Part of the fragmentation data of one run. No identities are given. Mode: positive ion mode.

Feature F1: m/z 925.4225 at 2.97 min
127.0882 = 9
145.0739 = 7
178.1069 = 8
478.1219 = 7
779.1651 = 9
815.5322 = 7
922.0075 = 100
922.9308 = 7
923.0095 = 39
923.1724 = 7

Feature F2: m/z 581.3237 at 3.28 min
149.0564 = 15
261.1636 = 23
279.1313 = 100
280.1368 = 17
301.6776 = 26
327.2136 = 21
340.1407 = 16
358.2132 = 27
360.1049 = 18
363.1597 = 21

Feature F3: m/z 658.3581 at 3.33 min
147.0805 = 17
266.1520 = 15
267.1649 = 15
279.1342 = 100
280.1358 = 36
361.2032 = 16
386.7183 = 15
395.2160 = 16
439.6922 = 15
544.2693 = 15

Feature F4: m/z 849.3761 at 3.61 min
136.0750 = 20
292.1272 = 78
420.1866 = 100
421.1912 = 34
422.2001 = 20
540.2455 = 19
555.2532 = 26
558.2576 = 32
583.2521 = 36
849.3752 = 35

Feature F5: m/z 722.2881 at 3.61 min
136.0723 = 21
187.1097 = 14
248.0863 = 19
248.1188 = 13
372.0975 = 100
373.0966 = 32
393.1445 = 21
411.1519 = 15
529.6329 = 15
687.3224 = 15

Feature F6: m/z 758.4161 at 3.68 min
123.9303 = 12
187.1075 = 100
203.0990 = 12
288.1565 = 24
350.9998 = 14
357.1419 = 12
470.2263 = 12
552.8105 = 13
656.3026 = 15
676.6998 = 12

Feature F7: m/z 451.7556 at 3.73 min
128.1107 = 17
129.0996 = 15
130.0636 = 20
161.0902 = 17
169.1412 = 16
173.1285 = 100
201.1261 = 26
351.7112 = 15
373.2301 = 21
402.2259 = 18

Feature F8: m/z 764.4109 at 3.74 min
64.9978 = 13
215.1341 = 12
227.1770 = 12
339.9995 = 14
374.1335 = 12
551.3152 = 12
596.3123 = 13
649.3850 = 15
707.8395 = 13
764.4099 = 100

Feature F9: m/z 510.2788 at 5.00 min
98.0981 = 20
117.0615 = 12
142.9840 = 13
201.1178 = 12
224.0270 = 17
321.2627 = 19
413.2707 = 17
425.9863 = 18
450.2384 = 14
510.2819 = 100

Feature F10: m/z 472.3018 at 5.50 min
160.1030 = 5
163.1383 = 5
279.1703 = 5
311.1009 = 6
377.2580 = 5
454.2896 = 11
454.3402 = 5
455.3016 = 5
456.3094 = 8
472.3027 = 100

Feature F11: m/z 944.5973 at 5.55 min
203.1810 = 6
472.1765 = 4
472.3023 = 6
473.3022 = 13
487.2469 = 5
494.2833 = 100
495.2850 = 20
495.3805 = 5
496.2884 = 8
852.1886 = 4

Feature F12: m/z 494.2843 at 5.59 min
110.0734 = 9
134.0891 = 9
212.8401 = 8
294.9822 = 11
310.2700 = 10
329.9146 = 9
377.2342 = 8
395.9555 = 9
399.8376 = 9
494.2843 = 100

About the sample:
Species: Homo sapiens
Acquired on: maXis
Preparation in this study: Sputum thawed, extracted with ethyl acetate/methanol or ethanol, diluted in methanol with ampicillin standard; UPLC Kinetex C18 column, 0.1% formic acid water/acetonitrile gradient, Bruker maXis impact qTOF.
This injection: material: sputum; method: C18 reversed-phase, positive ESI, maXis qTOF
Title: Cross Sectional CF Sputum Samples
Repository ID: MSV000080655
